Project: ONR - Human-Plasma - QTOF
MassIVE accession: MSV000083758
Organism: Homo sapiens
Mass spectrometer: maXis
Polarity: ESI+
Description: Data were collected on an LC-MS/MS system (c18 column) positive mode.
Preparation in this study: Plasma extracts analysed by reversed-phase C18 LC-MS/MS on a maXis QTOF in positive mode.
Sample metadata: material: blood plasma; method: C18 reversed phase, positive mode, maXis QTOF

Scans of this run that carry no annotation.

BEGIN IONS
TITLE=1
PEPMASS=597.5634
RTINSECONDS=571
111.1141 3
113.0784 4
117.0355 6
123.0428 4
131.0889 3
197.0773 5
205.0828 3
209.0785 6
211.0970 6
223.0932 4
237.1099 4
249.1083 3
265.1047 3
267.1170 4
297.1313 4
307.1539 3
309.1674 3
311.2955 3
327.2828 3
331.3024 4
345.2855 9
579.5529 12
580.5581 5
581.5463 3
594.3759 4
595.2999 5
595.3795 11
597.5630 100
END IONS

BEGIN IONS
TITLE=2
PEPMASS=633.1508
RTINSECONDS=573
179.0714 2
181.0823 1
184.8875 2
207.0330 1
223.0595 1
224.0671 2
225.0463 2
227.0360 1
255.1166 1
268.9951 3
281.0506 2
283.0507 2
285.0086 3
287.0091 3
299.0628 3
300.0634 2
301.0603 3
355.0700 6
356.0680 4
357.0679 9
358.0677 2
359.0287 1
361.0232 2
372.0986 2
373.0962 2
374.1067 1
631.4611 2
633.1486 100
END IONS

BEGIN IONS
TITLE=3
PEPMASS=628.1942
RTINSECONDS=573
73.0464 11
149.0431 10
167.0540 6
181.0817 7
223.0630 54
225.0464 18
226.0447 6
266.9997 14
281.0502 21
285.0098 30
286.0115 13
299.0611 34
300.0628 12
301.0578 6
331.1071 7
341.0172 14
343.0166 6
355.0706 100
356.0705 38
357.0695 22
359.0266 18
360.0275 9
371.1005 25
372.1008 8
373.1012 6
429.0892 12
625.3907 9
626.4070 6
END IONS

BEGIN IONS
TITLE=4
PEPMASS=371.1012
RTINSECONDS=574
123.0439 5
266.9988 13
268.9718 4
283.0272 5
285.0121 11
299.0602 5
324.3287 4
368.4251 100
369.4308 63
END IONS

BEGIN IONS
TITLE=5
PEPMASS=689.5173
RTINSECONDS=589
181.0849 7
191.0714 5
284.8083 5
381.1530 5
686.4471 10
687.4559 7
689.5189 100
END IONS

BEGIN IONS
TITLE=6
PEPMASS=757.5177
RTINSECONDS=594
184.0735 100
185.0787 11
197.0786 3
279.1573 3
757.5188 44
END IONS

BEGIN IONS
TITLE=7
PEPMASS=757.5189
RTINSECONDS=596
123.0412 5
184.0733 100
185.0752 10
197.0796 5
211.0949 4
283.1198 6
413.1769 4
755.3607 4
757.5245 38
END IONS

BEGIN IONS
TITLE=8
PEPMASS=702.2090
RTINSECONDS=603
73.0468 7
149.0430 15
167.0550 8
184.0715 9
223.0630 42
224.0634 13
225.0431 17
267.0005 10
281.0526 16
285.0111 22
286.0109 6
297.0831 9
299.0608 29
301.0600 9
341.0184 22
342.0191 6
355.0696 100
356.0723 25
357.0692 17
359.0295 37
360.0326 14
361.0274 5
371.1005 23
372.1025 9
373.0933 6
429.0879 17
430.0899 10
431.0898 8
END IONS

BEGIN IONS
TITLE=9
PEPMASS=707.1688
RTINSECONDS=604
73.0482 2
181.0856 3
184.0722 4
209.0760 2
223.0619 6
224.0670 2
225.0544 4
266.9935 2
281.0546 2
283.0538 2
285.0127 3
287.0068 2
299.0561 3
300.0586 2
301.0606 2
341.0232 2
344.0139 2
355.0688 7
356.0695 5
357.0683 10
358.0758 3
359.0320 3
359.0737 3
361.0284 2
362.0262 2
373.1002 5
705.5240 2
707.1683 100
END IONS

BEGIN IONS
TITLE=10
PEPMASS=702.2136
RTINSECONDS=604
123.0422 7
149.0453 11
184.0733 18
223.0635 47
225.0433 19
266.9986 16
281.0501 30
285.0083 22
286.0097 9
297.0874 10
299.0637 32
300.0605 7
301.0575 9
341.0177 26
355.0702 100
356.0695 44
357.0665 23
359.0262 36
360.0297 11
361.0247 11
371.1032 23
372.0939 8
429.0879 14
430.0848 10
431.0813 9
699.4828 10
699.9757 10
700.4740 6
END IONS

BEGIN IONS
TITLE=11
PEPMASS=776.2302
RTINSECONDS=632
147.0687 6
149.0453 10
167.0554 6
223.0647 26
224.0633 6
225.0431 13
266.9991 9
281.0514 20
282.0509 12
285.0052 17
286.0108 6
297.0818 13
299.0604 29
300.0641 6
341.0219 15
355.0696 100
356.0718 38
357.0674 16
359.0298 25
360.0269 16
361.0280 9
371.1028 29
372.1017 14
373.0926 10
429.0848 25
430.0892 12
431.0877 7
503.1117 5
END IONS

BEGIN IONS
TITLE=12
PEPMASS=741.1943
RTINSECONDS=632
147.0663 23
149.0449 46
167.0545 15
181.0821 8
221.0845 20
225.0443 19
239.0958 26
281.0520 49
282.0514 17
283.0493 9
285.0114 9
299.0615 100
300.0647 19
301.0578 10
326.9693 9
341.0174 23
342.0190 14
344.9757 10
355.0688 18
359.0321 41
360.0285 13
361.0284 9
415.0366 28
416.0370 11
417.0323 9
429.0836 12
503.1071 9
625.3643 12
END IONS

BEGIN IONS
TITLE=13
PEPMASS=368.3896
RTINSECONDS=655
97.0634 5
123.0410 7
123.0808 6
137.0969 6
165.0534 4
209.0786 4
223.0957 6
237.1116 14
267.0029 10
366.1610 4
368.3880 100
END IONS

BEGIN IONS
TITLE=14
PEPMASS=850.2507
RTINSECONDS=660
149.0459 7
223.0633 22
224.0639 6
225.0627 5
239.0966 6
266.9993 6
281.0535 11
285.0100 16
286.0146 5
297.0818 8
299.0620 33
300.0627 6
341.0192 21
342.0174 5
355.0706 100
356.0707 42
357.0683 24
359.0286 23
360.0289 10
361.0300 5
371.1023 34
372.1014 14
373.0988 7
429.0882 23
430.0876 10
431.0942 8
445.1236 10
503.1067 5
END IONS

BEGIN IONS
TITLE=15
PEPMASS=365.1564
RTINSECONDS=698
95.0490 32
105.0325 30
121.0627 35
123.0406 46
179.0669 45
179.1037 56
181.0860 37
183.0640 35
193.0842 78
209.0765 76
221.1146 62
223.0932 51
235.0934 30
253.1017 35
291.1537 56
307.1155 50
307.1518 52
309.1291 58
309.1617 37
347.1909 33
363.1735 66
363.2599 41
365.1573 100
END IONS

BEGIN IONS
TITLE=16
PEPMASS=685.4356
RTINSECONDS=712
685.4354 100
END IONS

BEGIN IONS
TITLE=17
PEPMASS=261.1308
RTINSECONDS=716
161.0804 5
164.1068 7
189.0960 7
210.8869 5
228.8893 5
261.1297 100
END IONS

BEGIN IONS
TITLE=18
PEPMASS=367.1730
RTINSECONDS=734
123.0425 82
132.9865 21
137.0553 22
138.0652 28
177.0884 22
179.0703 53
179.1057 28
181.0846 54
193.0820 41
195.1000 21
197.0780 27
209.0796 36
223.0936 30
235.1303 33
237.1099 100
251.1202 21
255.1247 27
279.1156 30
307.1499 43
309.1312 43
309.1664 23
310.1344 25
365.1510 49
365.1975 57
367.1756 52
END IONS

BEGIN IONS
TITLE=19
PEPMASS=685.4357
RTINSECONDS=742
123.0421 6
137.0579 5
167.0563 3
181.0822 7
193.0810 3
195.0961 3
197.0749 3
209.0748 3
211.0942 2
216.9265 2
221.1145 4
222.1143 2
237.1074 4
253.0996 3
281.1414 3
309.1631 3
311.1288 2
323.1480 4
327.1430 2
385.1775 2
429.0896 4
683.3541 2
683.4385 9
683.6387 5
685.4363 100
END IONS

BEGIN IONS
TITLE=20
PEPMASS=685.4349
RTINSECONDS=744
123.0425 11
137.0587 3
138.0597 3
179.1042 3
181.0824 3
183.0539 3
193.0862 3
197.0759 5
209.0758 4
211.0974 3
223.0919 3
233.1145 3
237.1092 6
251.1247 5
255.1208 4
269.1397 3
281.1334 3
311.1435 6
323.1491 4
329.1547 3
341.1584 3
353.1616 3
365.1606 3
627.5765 3
683.3395 5
683.4360 13
683.6364 4
685.4372 100
END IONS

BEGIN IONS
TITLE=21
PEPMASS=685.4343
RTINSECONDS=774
107.9655 3
123.0418 4
175.0318 3
177.0856 3
179.0686 3
181.0831 11
193.0811 5
195.0980 5
197.0800 4
203.0321 3
209.0761 7
221.1166 3
223.0942 3
239.0903 3
255.1187 6
311.1484 6
323.1428 5
339.1404 3
341.1629 3
351.1755 3
353.1599 3
367.1769 3
371.1780 3
381.1903 6
413.1811 3
683.3399 5
683.4282 11
685.4354 100
END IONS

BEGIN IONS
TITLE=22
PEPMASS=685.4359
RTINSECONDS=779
121.0612 3
123.0415 11
137.0576 5
179.1078 7
181.0842 5
195.1011 5
197.0745 8
205.0458 4
209.0795 9
223.0892 4
227.0878 3
235.1318 4
251.1271 5
253.1091 6
255.1208 6
279.1181 5
297.1223 4
327.1420 3
329.1490 3
339.1454 4
385.1887 3
397.1837 5
683.3697 8
683.4378 11
683.5906 4
683.6257 4
685.4361 100
END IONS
